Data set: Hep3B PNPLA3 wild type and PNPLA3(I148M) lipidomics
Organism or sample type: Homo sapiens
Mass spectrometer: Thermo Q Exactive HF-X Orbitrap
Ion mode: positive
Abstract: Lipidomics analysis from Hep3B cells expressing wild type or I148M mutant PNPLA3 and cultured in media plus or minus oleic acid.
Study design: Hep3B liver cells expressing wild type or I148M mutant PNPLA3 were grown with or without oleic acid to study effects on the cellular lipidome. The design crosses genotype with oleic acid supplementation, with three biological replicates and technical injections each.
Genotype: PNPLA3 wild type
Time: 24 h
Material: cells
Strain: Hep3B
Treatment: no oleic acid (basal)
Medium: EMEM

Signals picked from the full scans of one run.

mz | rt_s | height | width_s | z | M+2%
261.1306 | 52 | 5.6e6 | 8 | 1 | 1
226.9513 | 52 | 2.7e6 | 4 | - | -
305.1568 | 52 | 1.5e6 | 8 | 1 | -
344.2276 | 52 | 6.5e5 | 12 | 1 | -
388.2538 | 52 | 6.0e5 | 12 | - | -
268.1038 | 52 | 5.9e5 | 11 | 1 | -
430.9134 | 52 | 5.9e5 | 8 | - | -
277.1045 | 52 | 5.8e5 | 6 | - | -
202.1801 | 52 | 5.7e5 | 10 | 1 | -
349.1830 | 52 | 5.6e5 | 6 | - | -
294.9387 | 52 | 5.6e5 | 5 | - | -
362.9259 | 52 | 5.0e5 | 6 | - | -
239.1487 | 53 | 1.9e6 | 12 | 1 | -
414.3363 | 53 | 1.5e6 | 8 | 1 | -
256.1752 | 53 | 1.1e6 | 12 | 1 | -
213.1096 | 54 | 2.1e6 | 6 | - | -
231.1201 | 54 | 1.1e6 | 7 | 1 | -
245.1358 | 54 | 1.1e6 | 6 | - | -
201.1096 | 54 | 8.3e5 | 7 | 1 | -
275.1462 | 54 | 6.7e5 | 7 | - | -
244.1331 | 54 | 6.0e5 | 8 | - | -
283.1749 | 54 | 5.1e5 | 13 | - | -
401.3263 | 55 | 1.4e6 | 7 | 2 | -
209.2011 | 56 | 2.1e6 | 7 | 1 | -
271.1513 | 56 | 2.0e6 | 6 | 1 | -
259.1514 | 56 | 1.1e6 | 7 | 1 | -
400.3187 | 56 | 1.0e6 | 6 | 2 | -
243.1201 | 56 | 8.2e5 | 6 | - | -
300.2015 | 56 | 8.1e5 | 14 | 1 | -
257.1357 | 57 | 5.0e6 | 6 | 1 | -
229.1409 | 57 | 4.8e6 | 7 | 1 | -
331.2086 | 57 | 4.1e6 | 7 | 1 | -
233.0783 | 57 | 1.9e6 | 7 | 1 | -
301.1618 | 57 | 7.7e5 | 6 | - | -
453.1881 | 57 | 7.6e5 | 6 | 1 | -
469.1620 | 57 | 5.1e5 | 5 | - | -
240.1804 | 57 | 5.0e5 | 17 | - | -
329.1931 | 57 | 4.7e5 | 9 | - | -
398.3414 | 58 | 4.8e6 | 8 | 1 | 4
315.1775 | 58 | 2.1e6 | 8 | 1 | 18
448.2326 | 58 | 1.1e6 | 9 | 1 | -
431.2062 | 58 | 1.1e6 | 9 | 1 | -
267.1565 | 58 | 8.2e5 | 8 | 1 | -
269.1357 | 58 | 7.6e5 | 8 | 1 | -
284.1179 | 58 | 7.3e5 | 8 | 1 | -
315.0836 | 58 | 5.9e5 | 7 | - | -
252.1803 | 58 | 5.5e5 | 9 | - | -
230.1755 | 58 | 4.8e5 | 102 | - | -
309.1669 | 58 | 4.7e5 | 8 | - | -
389.2503 | 58 | 4.7e5 | 7 | - | -
251.1851 | 59 | 5.0e6 | 9 | 1 | -
225.1385 | 59 | 2.1e6 | 9 | 1 | -
439.3526 | 59 | 1.7e6 | 8 | 1 | -
309.2267 | 59 | 1.3e6 | 8 | 1 | 10
294.1544 | 59 | 1.3e6 | 8 | - | -
326.2534 | 59 | 8.8e5 | 8 | - | -
244.1905 | 59 | 8.8e5 | 8 | - | -
268.2116 | 59 | 7.0e5 | 9 | - | -
235.1538 | 59 | 6.4e5 | 9 | - | -
476.2641 | 59 | 6.3e5 | 9 | 1 | -
210.1699 | 59 | 5.4e5 | 9 | - | -
207.1590 | 60 | 2.1e6 | 9 | 1 | 15
277.1280 | 60 | 1.5e6 | 8 | 1 | -
224.1855 | 60 | 1.4e6 | 9 | 1 | 45
254.1360 | 60 | 8.5e5 | 8 | - | -
296.2429 | 60 | 8.5e5 | 8 | - | -
310.2220 | 60 | 8.3e5 | 8 | 1 | 14
446.2168 | 60 | 7.8e5 | 7 | 1 | -
293.1956 | 60 | 6.7e5 | 9 | - | -
280.2116 | 60 | 6.1e5 | 9 | - | -
384.2952 | 60 | 4.7e5 | 9 | - | -
261.1095 | 61 | 4.8e6 | 7 | 1 | -
429.1905 | 61 | 1.4e6 | 8 | 1 | -
252.2167 | 61 | 1.0e6 | 9 | - | -
247.1538 | 61 | 7.4e5 | 8 | - | -
259.1228 | 61 | 7.0e5 | 7 | 1 | -
346.2522 | 61 | 6.9e5 | 9 | 1 | -
264.1803 | 61 | 6.7e5 | 8 | - | -
250.1777 | 61 | 6.5e5 | 7 | - | -
447.2011 | 61 | 5.7e5 | 10 | 1 | -
232.1905 | 61 | 5.1e5 | 7 | - | -
228.1381 | 61 | 4.7e5 | 9 | - | -
322.1857 | 62 | 2.1e6 | 7 | 1 | -
306.2899 | 62 | 6.3e5 | 12 | - | -
273.0906 | 62 | 5.2e5 | 7 | - | -
292.2115 | 62 | 4.8e5 | 7 | - | -
476.2449 | 63 | 5.9e5 | 12 | - | -
239.1275 | 63 | 5.0e5 | 7 | - | -
284.1853 | 63 | 5.0e5 | 7 | - | -
357.9557 | 64 | 2.6e6 | 7 | 1 | 55
228.1956 | 64 | 2.0e6 | 9 | 1 | -
439.1989 | 65 | 8.1e5 | 9 | - | -
297.1329 | 66 | 8.6e5 | 12 | - | -
340.2113 | 66 | 5.9e5 | 8 | - | -
412.7484 | 66 | 4.9e5 | 10 | - | -
365.3159 | 67 | 1.5e6 | 11 | 1 | -
504.2761 | 67 | 1.1e6 | 12 | 1 | -
415.2439 | 67 | 9.9e5 | 10 | - | -
299.1824 | 67 | 9.8e5 | 8 | - | -
867.3705 | 67 | 9.1e5 | 9 | 1 | -
294.2272 | 67 | 7.7e5 | 9 | - | -
318.1907 | 67 | 6.3e5 | 9 | - | -
483.2483 | 67 | 5.6e5 | 10 | - | -
457.3957 | 67 | 5.5e5 | 10 | - | -
417.6953 | 67 | 5.4e5 | 10 | - | -
463.1690 | 67 | 5.4e5 | 10 | - | -
214.4521 | 67 | 5.3e5 | 6 | - | -
322.2584 | 67 | 5.0e5 | 7 | - | -
278.1536 | 67 | 4.7e5 | 9 | - | -
488.2995 | 68 | 5.8e6 | 9 | 1 | 7
446.2530 | 68 | 3.0e6 | 10 | 1 | -
846.4411 | 68 | 2.4e6 | 7 | 1 | 16
544.3627 | 68 | 2.0e6 | 11 | 1 | -
338.2531 | 68 | 1.2e6 | 9 | 1 | -
851.3965 | 68 | 9.1e5 | 8 | 1 | -
397.2003 | 68 | 8.8e5 | 9 | 1 | -
514.3158 | 69 | 2.8e6 | 11 | 1 | -
473.2638 | 69 | 1.4e6 | 11 | 1 | -
331.2488 | 69 | 9.4e5 | 9 | - | -
214.4474 | 69 | 7.3e5 | 6 | - | -
502.2795 | 69 | 6.1e5 | 10 | - | -
503.2801 | 70 | 5.3e5 | 11 | - | -
225.1959 | 71 | 2.8e6 | 8 | 1 | -
751.3078 | 71 | 8.5e5 | 6 | 1 | -
295.1173 | 71 | 6.9e5 | 10 | - | -
249.2057 | 71 | 6.2e5 | 8 | - | -
274.2738 | 72 | 3.7e6 | 500 | - | -
360.1799 | 72 | 3.2e6 | 9 | 1 | -
332.1488 | 72 | 2.4e6 | 9 | 1 | -
315.1222 | 72 | 1.1e6 | 9 | 1 | -
271.1877 | 72 | 5.4e5 | 8 | - | -
230.1901 | 73 | 9.7e5 | 6 | - | -
353.0780 | 73 | 6.7e5 | 10 | - | -
313.3210 | 74 | 4.7e6 | 10 | 1 | 2
343.2950 | 74 | 2.2e6 | 7 | 1 | -
240.2319 | 74 | 1.0e6 | 7 | 1 | -
288.2894 | 75 | 2.5e6 | 10 | 1 | -
467.3839 | 77 | 7.2e5 | 12 | - | -
272.2582 | 78 | 7.7e5 | 10 | 1 | -
214.2528 | 79 | 5.5e5 | 7 | 1 | -
306.2637 | 83 | 4.0e6 | 8 | 1 | 2
250.1589 | 83 | 2.5e6 | 5 | 1 | -
230.2478 | 83 | 1.1e6 | 7 | 1 | -
289.2371 | 83 | 5.4e5 | 6 | 1 | -
785.6509 | 84 | 9.0e5 | 5 | 1 | 14
437.1761 | 84 | 4.9e5 | 6 | - | -
344.1571 | 86 | 5.9e5 | 10 | 1 | -
388.2115 | 87 | 6.1e6 | 10 | 1 | -
360.1802 | 89 | 3.5e6 | 11 | 1 | 4
288.2531 | 89 | 2.7e6 | 10 | 1 | -
343.1538 | 89 | 2.5e6 | 11 | - | -
366.1391 | 89 | 2.4e6 | 10 | 1 | -
381.1096 | 89 | 1.1e6 | 10 | - | -
387.1911 | 89 | 8.7e5 | 10 | 1 | -
354.2999 | 89 | 4.9e5 | 12 | - | -
430.3475 | 91 | 6.9e5 | 12 | 2 | -
264.1745 | 93 | 4.3e6 | 6 | 1 | 2
298.2739 | 93 | 1.3e6 | 8 | 1 | -
280.2633 | 93 | 1.3e6 | 8 | 1 | -
542.3240 | 93 | 9.6e5 | 8 | 1 | 6
291.2316 | 93 | 7.8e5 | 12 | 1 | -
232.1120 | 93 | 5.5e5 | 6 | 1 | -
258.2215 | 93 | 5.2e5 | 8 | 1 | -
267.1718 | 94 | 4.1e6 | 9 | 1 | -
312.2296 | 94 | 8.0e5 | 10 | 1 | -
298.3467 | 96 | 1.1e6 | 12 | 1 | -
385.2734 | 97 | 8.5e5 | 7 | 1 | -
324.2168 | 98 | 2.7e6 | 10 | 1 | -
371.3265 | 98 | 7.6e5 | 8 | 1 | -
399.2504 | 98 | 8.6e5 | 12 | 1 | -
323.1964 | 98 | 5.1e5 | 11 | 1 | -
279.1590 | 99 | 5.6e6 | 10 | 1 | 2
301.1409 | 99 | 4.1e6 | 10 | 1 | 2
317.1148 | 99 | 9.5e5 | 10 | 1 | 7
342.1674 | 99 | 9.3e5 | 10 | 1 | -
378.3211 | 99 | 6.0e5 | 10 | 1 | -
268.2634 | 99 | 5.1e5 | 10 | 1 | -
579.2926 | 100 | 6.8e5 | 10 | 1 | -
316.3208 | 100 | 6.2e5 | 11 | 1 | -
286.2739 | 101 | 5.0e5 | 10 | - | -
468.3084 | 104 | 4.3e6 | 9 | 1 | 4
460.2936 | 105 | 4.7e5 | 7 | 1 | -
504.3198 | 106 | 4.8e5 | 6 | 1 | -
568.3396 | 107 | 7.0e5 | 12 | 1 | 9
468.3892 | 108 | 1.0e6 | 14 | 1 | 4
548.3458 | 108 | 5.2e5 | 7 | 1 | -
512.4156 | 109 | 1.4e6 | 47 | 1 | 5
393.3290 | 109 | 6.6e5 | 12 | 2 | -
526.2926 | 109 | 5.3e5 | 7 | 1 | -
592.3722 | 109 | 5.3e5 | 7 | 1 | -
494.3240 | 112 | 5.2e6 | 12 | 1 | 5
544.3397 | 113 | 1.9e6 | 14 | 1 | 7
425.2143 | 114 | 1.0e6 | 12 | 1 | -
332.3309 | 115 | 3.5e6 | 11 | 1 | 3
502.2926 | 115 | 1.4e6 | 7 | 1 | 6
403.2324 | 115 | 8.2e5 | 12 | 1 | -
448.2902 | 115 | 6.3e5 | 12 | 1 | -
520.3397 | 116 | 1.2e6 | 18 | 1 | 5
678.4786 | 122 | 4.9e5 | 18 | 1 | 11
634.4524 | 123 | 6.7e5 | 15 | 1 | 9
590.4261 | 124 | 8.0e5 | 16 | 1 | 7
482.3241 | 126 | 2.5e6 | 9 | 1 | 4
316.2845 | 126 | 9.7e5 | 12 | 1 | -
546.3999 | 126 | 8.6e5 | 15 | 1 | 7
790.5882 | 126 | 6.2e5 | 75 | - | -
326.3779 | 128 | 1.6e6 | 14 | 1 | -
502.3737 | 128 | 8.1e5 | 14 | 1 | -
458.3474 | 129 | 6.1e5 | 13 | 1 | -
330.3365 | 131 | 1.0e6 | 11 | 1 | -
339.2892 | 132 | 9.5e5 | 8 | 1 | -
508.3397 | 134 | 8.0e5 | 11 | 1 | 7
302.3052 | 135 | 1.4e6 | 13 | 1 | -
546.3552 | 140 | 7.1e5 | 17 | 1 | -
530.3481 | 145 | 1.1e6 | 15 | 1 | -
502.3160 | 145 | 1.0e6 | 14 | 1 | -
529.3270 | 145 | 7.7e5 | 15 | 1 | -
485.2894 | 146 | 9.6e5 | 15 | 1 | -
688.5199 | 147 | 1.2e6 | 22 | 1 | 9
394.3524 | 147 | 5.7e5 | 37 | 1 | -
350.3260 | 148 | 9.5e5 | 23 | - | -
644.4938 | 149 | 1.6e6 | 19 | 1 | 9
400.3416 | 150 | 2.2e6 | 8 | 1 | -
600.4675 | 151 | 2.4e6 | 13 | 1 | 11
482.4048 | 152 | 1.8e6 | 66 | 1 | -
438.3785 | 152 | 1.1e6 | 36 | 1 | -
311.2553 | 152 | 6.9e5 | 19 | 1 | -
556.4413 | 153 | 3.3e6 | 10 | 1 | 6
478.3289 | 154 | 6.0e5 | 11 | 1 | -
218.2114 | 154 | 4.8e5 | 287 | - | -
610.3710 | 154 | 4.7e5 | 6 | 1 | -
534.2947 | 154 | 8.5e5 | 8 | 1 | -
512.4152 | 155 | 3.4e6 | 15 | 1 | 4
493.1229 | 155 | 7.4e5 | 5 | - | -
499.5863 | 155 | 6.9e5 | 5 | - | -
229.6741 | 156 | 1.0e6 | 204 | - | -
246.2427 | 157 | 6.4e5 | 272 | - | -
760.5779 | 157 | 6.0e5 | 60 | - | -
468.3890 | 158 | 3.2e6 | 14 | 1 | -
476.2742 | 158 | 1.3e6 | 7 | 1 | -
313.2732 | 158 | 1.3e6 | 6 | 1 | -
672.5250 | 158 | 1.1e6 | 74 | 1 | -
716.5510 | 159 | 7.9e5 | 60 | 1 | -
424.3626 | 160 | 2.5e6 | 13 | 1 | 29
628.4990 | 161 | 1.3e6 | 79 | 1 | -
452.3942 | 161 | 8.9e5 | 59 | - | -
407.3359 | 161 | 6.5e5 | 6 | - | -
408.3679 | 161 | 5.1e5 | 29 | - | -
464.3576 | 162 | 6.2e6 | 14 | 1 | 5
469.3129 | 162 | 1.4e6 | 14 | 1 | -
584.4728 | 162 | 1.4e6 | 106 | - | -
551.3805 | 163 | 5.9e6 | 11 | 1 | 6
380.3365 | 163 | 2.1e6 | 13 | 1 | -
363.3099 | 163 | 1.2e6 | 13 | 1 | -
544.3367 | 163 | 1.2e6 | 10 | 1 | -
681.3422 | 163 | 6.5e5 | 21 | - | -
594.3761 | 165 | 1.3e6 | 23 | 1 | -
336.3103 | 165 | 9.0e5 | 13 | 1 | -
486.3454 | 165 | 7.3e5 | 7 | - | -
319.2838 | 165 | 6.5e5 | 12 | 1 | -
529.4353 | 165 | 6.0e5 | 11 | 1 | -
525.8572 | 165 | 5.1e5 | 8 | - | -
509.3339 | 167 | 5.2e5 | 6 | 1 | -
360.3619 | 167 | 1.5e6 | 13 | 1 | -
297.2401 | 168 | 6.2e5 | 13 | 1 | -
420.3316 | 172 | 2.0e6 | 13 | 1 | -
425.2870 | 172 | 1.2e6 | 8 | 1 | -
650.4385 | 174 | 8.4e5 | 11 | 1 | 8
654.3314 | 175 | 1.6e6 | 13 | 1 | 8
637.3050 | 175 | 1.6e6 | 10 | 1 | 8
376.2632 | 177 | 1.3e6 | 10 | 1 | 5
603.4968 | 182 | 6.2e5 | 16 | - | -
480.3448 | 183 | 1.9e6 | 13 | 1 | -
603.9984 | 185 | 4.8e5 | 16 | 2 | -
622.4077 | 187 | 8.6e5 | 24 | 1 | 8
482.3608 | 189 | 1.9e6 | 11 | 1 | 5
344.3158 | 191 | 4.9e5 | 13 | 1 | -
408.2930 | 192 | 3.0e6 | 10 | 1 | 3
470.2148 | 192 | 1.0e6 | 10 | 1 | 48
468.3085 | 195 | 6.7e5 | 6 | 1 | -
438.3789 | 197 | 9.9e5 | 34 | 1 | -
358.3678 | 198 | 1.4e6 | 12 | 1 | 4
508.3765 | 199 | 5.8e5 | 13 | 1 | -
666.4341 | 199 | 5.5e5 | 9 | 1 | 8
536.3711 | 201 | 6.3e5 | 12 | 1 | 7
394.3528 | 201 | 5.4e5 | 18 | - | -
554.1761 | 207 | 1.0e6 | 8 | 1 | 31
371.1013 | 207 | 6.3e5 | 7 | 1 | 16
698.4603 | 212 | 4.9e5 | 14 | 1 | -
430.3891 | 221 | 5.0e5 | 6 | 1 | -
716.5517 | 222 | 1.0e6 | 24 | - | -
672.5254 | 224 | 1.6e6 | 20 | 1 | 8
628.4993 | 228 | 2.2e6 | 21 | 1 | 8
650.4388 | 228 | 4.5e6 | 25 | 1 | 9
374.3626 | 229 | 1.2e6 | 10 | 1 | -
428.3729 | 229 | 1.1e6 | 9 | 1 | -
584.4730 | 231 | 2.6e6 | 19 | 1 | 7
540.4467 | 235 | 3.4e6 | 17 | 1 | 6
520.8767 | 238 | 8.3e5 | 9 | - | -
527.9001 | 238 | 8.1e5 | 9 | - | -
496.4205 | 239 | 3.5e6 | 16 | 1 | 5
562.3264 | 239 | 8.7e5 | 9 | 1 | -
676.4544 | 240 | 7.2e5 | 22 | 1 | -
275.2773 | 240 | 6.1e5 | 284 | - | -
506.3598 | 240 | 5.7e5 | 11 | 1 | -
530.3788 | 240 | 4.7e5 | 9 | 1 | -
341.3049 | 242 | 1.1e6 | 8 | 1 | -
674.4391 | 242 | 5.3e5 | 12 | 1 | -
464.3137 | 242 | 4.8e5 | 8 | 1 | -
550.3865 | 243 | 2.9e6 | 13 | 1 | 7
452.3941 | 243 | 2.3e6 | 15 | 1 | -
504.3059 | 243 | 1.4e6 | 8 | 1 | -
379.2815 | 243 | 9.5e5 | 6 | 1 | -
352.2455 | 243 | 5.7e5 | 12 | - | -
408.3681 | 248 | 1.9e6 | 14 | 1 | 3
391.3414 | 248 | 9.0e5 | 12 | 1 | -
508.3398 | 249 | 5.8e5 | 9 | 1 | -
364.3419 | 253 | 7.8e5 | 14 | 1 | -
364.2144 | 265 | 1.2e6 | 10 | 1 | -
430.3640 | 271 | 5.3e6 | 13 | 1 | 3
228.1959 | 271 | 3.2e6 | 13 | 1 | -
431.3844 | 271 | 2.6e6 | 13 | 1 | 4
226.1802 | 271 | 2.4e6 | 13 | 1 | -
408.3084 | 271 | 2.2e6 | 13 | 1 | 4
209.1537 | 271 | 1.0e6 | 13 | 1 | -
424.2823 | 271 | 7.2e5 | 14 | 1 | -
244.1907 | 271 | 6.3e5 | 14 | 1 | -
250.1777 | 271 | 5.7e5 | 13 | - | -
459.3792 | 271 | 5.7e5 | 11 | 1 | -
270.2427 | 271 | 5.0e5 | 13 | 1 | -
538.3868 | 274 | 1.0e6 | 14 | 1 | 7
508.3763 | 284 | 1.1e6 | 17 | 1 | -
466.3292 | 288 | 5.1e5 | 9 | 1 | -
510.3918 | 295 | 1.3e6 | 17 | 1 | 5
628.1945 | 295 | 1.3e6 | 7 | 1 | 41
746.6711 | 295 | 8.2e5 | 8 | - | -
538.3866 | 298 | 2.4e6 | 13 | 1 | 6
250.1776 | 299 | 4.9e5 | 9 | - | -
430.3638 | 299 | 3.1e6 | 13 | 1 | 4
228.1958 | 299 | 2.8e6 | 12 | 1 | -
431.3843 | 299 | 1.6e6 | 12 | 1 | 4
244.1907 | 299 | 1.5e6 | 12 | 1 | -
408.3082 | 299 | 1.3e6 | 12 | 1 | -
226.1801 | 299 | 1.0e6 | 13 | 1 | -
209.1536 | 299 | 5.1e5 | 12 | 1 | -
284.2947 | 319 | 2.6e6 | 11 | 1 | -
429.2103 | 322 | 2.9e6 | 11 | 1 | 9
424.2548 | 322 | 6.3e5 | 11 | 1 | -
352.2456 | 328 | 5.6e5 | 23 | - | -
746.6726 | 330 | 2.1e6 | 31 | 1 | 17
760.6949 | 330 | 5.0e5 | 28 | 1 | -
745.6563 | 332 | 5.3e6 | 18 | - | -
725.6078 | 332 | 5.0e5 | 34 | - | -
725.6874 | 333 | 8.0e5 | 9 | 1 | -
739.5726 | 333 | 5.5e5 | 36 | 1 | -
868.6453 | 342 | 4.7e5 | 9 | 1 | -
450.3574 | 344 | 1.7e6 | 15 | 1 | -
490.3888 | 344 | 5.1e5 | 14 | 1 | -
435.3215 | 345 | 5.8e6 | 15 | - | -
279.1589 | 345 | 1.8e6 | 12 | 1 | -
464.3732 | 345 | 9.8e5 | 14 | 1 | 10
798.5872 | 345 | 4.6e6 | 10 | 1 | 16
819.5165 | 345 | 3.0e6 | 12 | 1 | 22
464.3368 | 345 | 2.8e6 | 13 | 1 | 6
209.0808 | 345 | 1.9e6 | 11 | 1 | -
520.4358 | 345 | 1.0e6 | 13 | 1 | -
422.3260 | 345 | 5.6e5 | 12 | 1 | -
436.3250 | 347 | 1.4e6 | 16 | - | -
783.5742 | 348 | 8.4e5 | 6 | 1 | 15
746.6721 | 353 | 1.4e6 | 7 | - | -
393.2973 | 356 | 4.0e6 | 10 | 1 | 4
371.3154 | 356 | 1.3e6 | 11 | 1 | -
416.3731 | 356 | 7.8e5 | 8 | 1 | -
388.3419 | 356 | 6.6e5 | 12 | 1 | -
552.4023 | 361 | 2.3e6 | 16 | 1 | 6
510.3554 | 366 | 6.1e5 | 7 | 1 | -
725.6874 | 372 | 1.7e6 | 19 | 1 | -
699.6033 | 372 | 1.6e6 | 22 | 1 | -
739.5736 | 372 | 9.8e5 | 22 | 1 | 17
760.6915 | 372 | 6.2e5 | 19 | 1 | -
665.5975 | 373 | 2.0e6 | 31 | 1 | 13
658.5098 | 373 | 1.9e6 | 442 | - | -
683.6081 | 373 | 1.7e6 | 35 | 1 | 16
747.6783 | 373 | 1.3e6 | 28 | 1 | -
718.6458 | 373 | 1.3e6 | 24 | 1 | 16
702.5363 | 374 | 1.4e6 | 320 | 1 | -
926.6880 | 374 | 5.6e5 | 7 | 2 | -
759.6719 | 375 | 6.6e5 | 17 | - | -
679.6348 | 375 | 4.7e5 | 19 | 1 | -
663.6395 | 376 | 4.8e5 | 19 | 1 | 14
367.3357 | 377 | 1.5e6 | 9 | 1 | -
401.3412 | 381 | 1.1e6 | 7 | 1 | -
702.2137 | 384 | 1.9e6 | 6 | 1 | 53
729.2245 | 384 | 6.3e5 | 5 | 1 | 41
790.5886 | 388 | 7.7e5 | 89 | - | -
659.5131 | 388 | 7.5e5 | 292 | - | -
482.4050 | 388 | 1.8e6 | 241 | - | -
740.5785 | 389 | 6.0e5 | 41 | - | -
699.6033 | 391 | 1.7e6 | 80 | 1 | -
743.6404 | 391 | 5.6e5 | 41 | 1 | -
725.6077 | 394 | 9.9e5 | 62 | - | -
